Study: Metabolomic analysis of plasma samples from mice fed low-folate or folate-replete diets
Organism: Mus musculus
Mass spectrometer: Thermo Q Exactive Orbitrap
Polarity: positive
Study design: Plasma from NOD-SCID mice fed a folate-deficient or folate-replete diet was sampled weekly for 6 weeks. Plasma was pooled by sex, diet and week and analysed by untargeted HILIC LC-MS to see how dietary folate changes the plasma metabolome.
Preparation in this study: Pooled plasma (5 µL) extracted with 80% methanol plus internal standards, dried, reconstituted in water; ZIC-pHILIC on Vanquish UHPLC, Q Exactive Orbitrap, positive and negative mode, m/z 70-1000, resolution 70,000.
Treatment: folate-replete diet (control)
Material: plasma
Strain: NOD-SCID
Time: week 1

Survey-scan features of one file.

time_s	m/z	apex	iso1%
183	177.066	6.4e5	-
183	123.052	4.8e5	-
183	155.107	4.8e5	-
183	123.090	3.5e5	-
183	314.180	3.0e5	-
183	181.061	2.4e5	-
183	212.128	1.3e5	-
183	434.334	1.2e5	-
183	119.085	9.9e4	-
183	157.097	8.4e4	-
184	835.409	7.8e5	-
184	264.123	2.8e5	-
184	231.124	2.3e5	-
184	225.110	2.2e5	-
184	175.048	2.2e5	-
184	453.239	1.3e5	-
184	107.070	1.2e5	-
184	287.269	1.0e5	-
184	206.140	9.2e4	-
184	391.157	8.6e4	-
185	172.152	1.3e5	-
185	269.089	1.2e5	-
185	87.287	1.2e5	-
185	176.118	1.0e5	-
187	85.076	8.8e5	-
187	201.102	7.3e5	-
187	150.058	6.4e5	-
187	835.743	5.1e5	-
187	233.113	2.5e5	-
187	200.083	1.5e5	-
187	220.108	1.5e5	-
187	212.174	1.4e5	-
187	203.128	1.1e5	-
188	86.060	6.5e5	-
188	122.060	1.4e5	-
188	167.093	1.3e5	-
188	96.044	1.1e5	-
188	203.110	9.2e4	-
188	165.091	8.5e4	-
189	280.154	5.4e5	19
189	167.107	3.4e5	-
189	205.097	2.7e5	-
189	135.080	1.2e5	-
189	267.134	1.2e5	-
189	135.055	1.1e5	-
189	243.134	9.1e4	-
189	275.105	8.8e4	-
190	148.097	9.8e5	-
190	188.071	5.4e5	-
190	229.097	4.4e5	-
190	228.232	3.2e5	-
190	179.103	2.2e5	-
190	122.071	1.7e5	-
190	149.096	1.5e5	-
190	136.087	1.4e5	-
190	176.092	1.4e5	-
190	212.109	1.3e5	-
190	445.164	1.3e5	-
190	645.842	1.1e5	-
190	154.097	9.9e4	-
190	232.118	9.5e4	-
191	270.315	7.8e5	-
191	192.087	4.8e5	-
191	159.092	2.9e5	-
191	239.175	1.5e5	-
191	220.136	1.4e5	-
191	128.082	1.2e5	-
191	139.087	8.9e4	-
191	189.148	8.6e4	-
193	126.055	3.3e5	-
193	202.050	2.8e5	-
193	223.118	2.5e5	-
193	140.034	2.5e5	-
193	149.071	1.6e5	-
193	84.620	1.4e5	-
193	157.052	1.1e5	-
193	229.199	8.4e4	-
194	154.086	9.3e5	10
194	212.085	4.6e5	-
194	250.093	3.9e5	-
194	188.128	3.5e5	-
194	153.091	2.2e5	-
194	153.055	1.6e5	-
194	171.121	1.6e5	-
194	212.015	1.6e5	-
194	860.544	1.1e5	-
194	791.623	9.0e4	-
195	104.071	6.0e5	-
195	250.051	5.5e5	-
195	253.128	4.2e5	-
195	124.112	3.4e5	-
195	103.086	2.1e5	-
195	452.737	2.1e5	-
195	198.112	1.5e5	-
195	174.055	1.4e5	-
195	152.107	1.2e5	-
195	212.897	1.1e5	-
195	112.076	9.6e4	-
195	256.263	9.6e4	-
195	215.103	8.7e4	-
196	142.123	5.2e5	-
196	836.409	1.9e5	-
196	322.847	1.9e5	-
196	272.185	1.7e5	-
196	326.843	1.3e5	-
196	854.565	9.7e4	-
196	441.224	9.7e4	-
197	125.096	2.0e5	-
197	90.177	1.5e5	-
197	229.118	1.3e5	-
197	190.086	1.2e5	-
197	888.570	1.1e5	-
197	797.586	1.0e5	-
198	128.071	8.7e5	-
198	212.106	4.1e5	-
198	836.076	3.9e5	-
198	324.845	2.1e5	-
198	84.620	1.4e5	-
198	203.058	1.2e5	-
198	92.732	1.2e5	-
198	216.102	8.7e4	-
198	758.637	8.6e4	-
200	244.154	2.2e5	-
200	271.319	1.9e5	-
200	209.129	8.8e4	-
201	84.508	3.1e5	-
201	216.196	8.4e4	-
202	167.082	2.8e5	-
202	140.082	2.7e5	-
202	242.223	1.7e5	-
202	184.170	1.6e5	-
202	270.154	1.5e5	-
202	123.117	1.2e5	-
202	822.596	8.6e4	-
203	126.103	6.1e5	-
203	178.053	1.1e5	-
204	263.102	3.5e5	19
204	87.175	2.2e5	-
204	282.191	2.1e5	-
204	188.092	1.8e5	-
204	272.150	1.7e5	-
204	190.071	1.5e5	-
204	183.102	1.3e5	-
204	621.062	1.2e5	-
204	89.729	1.1e5	-
204	234.918	1.0e5	-
204	387.067	9.3e4	-
204	227.139	9.2e4	-
204	184.097	9.2e4	-
204	91.971	8.4e4	-
206	85.076	6.2e5	-
206	98.071	4.4e5	-
206	204.066	1.3e5	-
206	92.732	9.7e4	-
206	212.076	9.6e4	-
208	146.081	1.7e5	-
208	186.112	1.2e5	-
208	391.157	8.7e4	-
208	97.076	8.6e4	-
209	195.076	3.0e5	22
209	85.028	1.3e5	-
209	285.084	1.0e5	-
210	185.092	9.6e5	11
210	114.128	2.1e5	-
210	497.191	1.2e5	-
210	336.180	8.6e4	-
212	160.133	4.5e5	-
212	156.063	2.0e5	-
212	212.013	1.9e5	-
212	263.139	1.6e5	-
212	645.843	1.1e5	-
212	840.732	1.0e5	-
212	92.732	9.9e4	-
212	236.916	9.3e4	-
212	181.134	8.7e4	-
213	84.508	2.7e5	-
213	211.144	2.1e5	-
213	87.175	2.1e5	-
213	84.620	1.4e5	-
213	175.090	1.1e5	-
213	92.008	1.0e5	-
213	324.059	1.0e5	-
213	89.729	1.0e5	-
213	336.193	9.1e4	-
214	172.133	8.0e5	-
214	127.039	5.9e5	-
214	90.066	2.5e5	-
214	242.284	2.1e5	-
214	232.166	1.3e5	-
214	447.346	1.1e5	-
214	389.083	1.0e5	-
215	109.032	1.5e5	-
215	87.287	9.8e4	-
215	232.061	9.2e4	-
215	92.732	9.2e4	-
216	308.085	3.3e5	-
216	232.166	1.6e5	-
216	389.051	9.3e4	-
216	137.096	8.5e4	-
218	155.064	2.8e5	-
218	120.044	2.5e5	-
218	401.247	9.9e4	-
219	84.508	2.7e5	-
219	232.145	2.0e5	-
219	212.081	1.7e5	-
219	319.165	1.5e5	-
219	904.466	8.9e4	-
219	239.149	8.7e4	-
220	142.086	3.7e5	-
220	240.102	3.7e5	26
220	245.149	3.4e5	-
220	377.145	3.3e5	20
220	90.066	2.4e5	-
220	85.028	2.1e5	-
220	205.118	1.6e5	-
220	212.179	1.4e5	-
220	843.070	1.1e5	-
221	139.050	1.0e6	9
221	204.123	8.9e5	-
221	113.071	2.8e5	-
221	113.034	1.9e5	-
221	233.152	1.3e5	-
221	766.572	1.0e5	-
222	118.123	2.7e5	-
222	212.897	9.4e4	-
222	144.102	8.9e4	-
224	90.177	1.2e5	-
224	92.732	1.1e5	-
225	205.126	1.2e5	-
225	232.138	1.1e5	-
226	151.061	4.5e5	-
226	621.063	1.2e5	-
226	283.103	9.4e4	-
227	85.076	5.9e5	-
227	234.160	1.3e5	-
227	236.073	1.2e5	-
227	158.118	1.0e5	-
227	84.055	9.1e4	-
228	209.102	3.4e5	-
228	212.105	3.4e5	-
228	235.080	1.8e5	-
228	212.081	1.6e5	-
228	212.127	1.0e5	-
230	271.074	3.4e5	-
230	212.103	3.1e5	-
230	312.130	1.7e5	-
230	89.729	9.5e4	-
230	92.008	8.9e4	-
231	229.155	4.2e5	-
231	90.177	1.1e5	-
231	257.165	9.0e4	-
231	122.060	9.0e4	-
232	150.112	8.7e5	-
232	212.176	1.8e5	-
232	212.016	1.1e5	-
232	128.953	1.1e5	-
232	180.088	8.7e4	-
234	163.097	1.0e5	-
234	132.102	8.6e4	-
236	103.086	3.3e5	-
236	74.060	2.3e5	-
236	405.199	1.3e5	-
236	195.123	1.0e5	-
236	282.010	9.3e4	-
237	84.508	2.5e5	-
237	212.081	1.5e5	-
237	702.561	1.0e5	-
237	92.008	9.6e4	-
238	171.138	1.3e5	-
238	137.071	9.5e4	-
238	195.069	9.2e4	-
238	166.123	8.5e4	-
239	120.066	1.4e5	-
239	151.097	1.1e5	-
239	356.041	9.9e4	-
239	184.097	8.4e4	-
240	169.061	7.7e5	-
240	253.093	6.6e5	-
240	231.134	4.2e5	-
240	188.071	4.1e5	-
240	90.066	2.1e5	-
240	146.060	9.9e4	-
240	256.118	9.4e4	-
241	276.180	1.4e5	-
241	87.063	1.2e5	-
241	645.842	1.1e5	-
243	430.380	2.2e5	39
243	151.087	1.8e5	-
243	227.102	1.4e5	-
243	92.008	1.0e5	-
243	156.042	8.8e4	-
243	128.107	8.4e4	-
244	313.175	3.4e5	-
244	160.076	2.8e5	-
244	254.102	2.5e5	-
244	265.097	1.6e5	-
244	268.104	1.0e5	-
244	318.938	9.1e4	-
244	313.983	8.6e4	-
245	240.142	1.9e5	-
245	175.087	1.5e5	-
245	273.954	1.3e5	-
245	84.620	1.2e5	-
245	180.102	1.2e5	-
245	208.097	1.2e5	-
245	139.075	8.8e4	-
246	147.044	1.2e5	-
246	546.355	9.1e4	-
246	244.118	8.4e4	-
247	257.980	4.8e5	-
247	188.164	1.7e5	-
247	212.179	1.0e5	-
247	155.081	9.4e4	-
249	190.107	2.6e5	-
249	261.144	1.7e5	-
249	290.134	1.5e5	-
249	133.052	1.4e5	-
249	255.134	1.3e5	-
249	621.062	9.3e4	-
249	91.971	8.7e4	-
250	136.076	1.0e6	9
250	197.128	5.9e5	-
250	182.081	5.2e5	-
250	276.195	4.8e5	-
250	178.086	4.5e5	-
250	257.113	3.7e5	-
250	90.066	2.0e5	-
250	370.354	1.9e5	-
250	156.102	1.7e5	-
250	218.082	9.0e4	-
250	391.960	8.7e4	-
251	262.201	1.7e5	-
251	246.073	1.4e5	-
251	165.055	1.3e5	-
251	250.988	1.2e5	-
251	173.137	1.0e5	-
251	297.159	9.0e4	-
251	200.164	8.9e4	-
251	89.729	8.9e4	-
252	243.134	1.5e5	-
252	212.081	1.3e5	-
252	371.315	9.2e4	-
253	91.971	8.9e4	-
254	365.206	4.2e5	-
254	112.050	4.1e5	-
254	257.149	3.7e5	-
254	85.076	2.8e5	-
254	143.082	1.3e5	-
254	140.071	1.1e5	-
256	87.062	1.0e5	-
257	84.044	1.1e6	-
257	212.128	9.1e4	-
258	172.097	4.8e5	-
258	258.108	2.1e5	-
258	208.108	1.1e5	-
258	127.050	1.0e5	-
260	212.086	4.5e5	-
260	91.971	1.0e5	-
260	151.112	9.5e4	-
262	84.508	2.0e5	-
262	829.752	1.3e5	-
262	90.177	9.4e4	-
262	797.586	9.1e4	-
262	115.075	8.8e4	-
262	92.045	8.5e4	-
263	180.077	1.2e5	-
263	154.050	9.0e4	-
264	126.066	1.1e6	-
264	160.097	3.6e5	-
264	212.109	1.8e5	-
264	336.193	1.1e5	-
264	199.108	1.0e5	-
264	249.185	9.4e4	-
264	84.619	9.1e4	-
264	219.174	8.5e4	-
264	89.729	8.4e4	-
265	176.083	6.6e5	-
266	168.069	4.8e5	-
266	158.081	4.5e5	-
266	136.062	2.6e5	-
266	621.063	2.2e5	70
266	242.113	1.2e5	-
266	167.107	8.9e4	-
268	100.076	4.5e5	-
268	117.085	3.9e5	-
268	215.103	1.1e5	-
268	211.169	1.0e5	-
268	90.177	1.0e5	-
269	217.118	3.8e5	-
269	212.106	3.1e5	-
269	176.038	1.5e5	-
269	168.113	1.0e5	-
270	271.092	2.9e5	-
270	212.081	1.6e5	-
270	246.114	1.5e5	-
270	152.057	1.4e5	-
270	92.008	1.1e5	-
270	198.112	9.0e4	-
270	212.112	8.6e4	-
271	166.097	7.0e5	-
